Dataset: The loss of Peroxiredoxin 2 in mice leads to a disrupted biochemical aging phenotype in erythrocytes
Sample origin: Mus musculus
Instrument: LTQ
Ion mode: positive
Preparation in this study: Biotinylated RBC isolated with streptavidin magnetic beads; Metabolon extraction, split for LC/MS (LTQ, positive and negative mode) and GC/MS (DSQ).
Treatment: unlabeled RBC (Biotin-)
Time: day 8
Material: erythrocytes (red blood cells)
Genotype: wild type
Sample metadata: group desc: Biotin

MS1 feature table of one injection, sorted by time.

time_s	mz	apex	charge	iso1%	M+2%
181	280.1	2.3e4	-	-	-
181	460.2	1.4e4	-	-	-
181	279.0	3.6e4	-	-	-
181	359.3	1.4e4	-	-	-
181	122.2	1.2e4	-	-	-
182	360.2	2.1e4	1	32	28
182	408.9	1.5e4	-	-	-
183	242.1	1.4e4	-	-	-
184	412.9	1.3e4	-	-	-
185	121.1	3.9e4	-	-	-
185	225.1	1.3e4	-	-	-
185	346.2	1.9e4	-	-	-
185	348.2	1.2e4	-	-	-
185	347.2	1.2e4	-	-	-
186	416.2	2.4e4	-	-	-
186	409.4	1.7e4	-	-	-
186	336.5	1.3e4	-	-	-
186	207.0	3.3e4	-	-	-
186	278.1	1.2e4	-	-	-
186	282.1	1.2e4	-	-	-
187	411.7	5.7e4	-	-	-
187	321.1	1.4e4	-	-	-
187	476.2	6.5e4	1	32	-
187	148.2	3.1e4	-	-	-
187	453.9	1.2e4	-	-	-
187	490.2	8.1e4	1	20	-
187	495.3	1.3e4	1	21	-
188	210.0	6.6e4	-	-	-
188	338.1	1.2e4	-	-	-
189	812.0	1.1e4	-	-	-
190	329.2	1.7e4	-	-	-
190	462.0	1.2e4	1	17	-
190	262.1	2.1e4	-	-	-
190	248.1	1.8e4	-	-	-
190	344.9	1.3e4	-	-	-
190	408.2	1.2e4	-	-	-
190	276.0	5.5e4	-	-	-
190	255.1	3.8e4	-	-	-
190	632.8	3.1e4	1	43	15
190	627.0	2.4e4	1	39	-
190	360.2	2.3e4	1	35	21
190	277.0	2.3e4	-	-	-
190	447.8	1.5e4	-	-	-
190	322.4	1.2e4	-	-	-
191	359.2	3.2e4	-	-	-
191	448.6	3.2e4	-	-	-
191	627.5	2.4e4	-	-	-
191	348.1	2.4e4	1	35	-
191	156.1	1.9e4	-	-	-
191	632.3	1.4e4	-	-	-
191	470.3	1.3e4	1	18	-
191	346.1	1.2e4	-	-	-
192	138.2	4.0e4	-	-	-
192	410.8	3.2e4	-	-	-
192	304.1	3.0e4	-	-	-
192	133.1	2.4e4	-	-	-
192	305.3	1.3e4	-	-	-
192	489.1	1.2e4	1	49	-
192	188.1	3.6e4	-	-	-
192	558.1	1.4e4	-	-	-
193	189.0	3.2e4	-	-	-
193	172.2	5.8e4	-	-	-
193	409.9	1.8e4	-	-	-
193	320.1	1.2e4	-	-	-
193	149.0	5.9e4	-	-	-
194	520.2	6.8e4	1	21	-
194	460.2	1.8e4	1	41	-
194	243.0	1.6e4	-	-	-
194	534.3	5.5e4	-	-	-
194	226.1	2.5e4	-	-	-
195	100.2	4.6e4	-	-	-
195	118.2	2.5e4	-	-	-
195	441.1	1.1e4	-	-	-
196	361.2	4.7e4	1	34	-
196	410.3	2.8e4	-	-	-
196	120.1	1.3e4	-	-	-
196	412.1	2.0e4	-	-	-
196	297.2	1.5e4	-	-	-
196	517.1	1.4e4	-	-	-
196	349.1	1.3e4	1	28	-
196	295.2	2.0e4	-	-	-
196	296.2	2.0e4	-	-	-
196	222.1	1.5e4	-	-	-
196	122.2	1.5e4	-	-	-
196	413.0	1.4e4	-	-	-
197	314.1	1.2e4	-	-	-
199	119.1	2.4e4	-	-	-
199	315.2	1.2e4	-	-	-
199	316.2	1.2e4	-	-	-
199	127.2	7.8e4	-	-	-
199	116.2	2.2e4	-	-	-
199	278.2	1.9e4	-	-	-
199	101.2	1.8e4	-	-	-
199	286.1	1.5e4	-	-	-
199	126.2	1.4e4	-	-	-
199	113.2	1.3e4	-	-	-
199	560.3	1.2e4	-	-	-
199	453.9	1.8e4	-	-	-
199	302.1	1.1e4	-	-	-
200	564.3	4.8e4	1	29	8
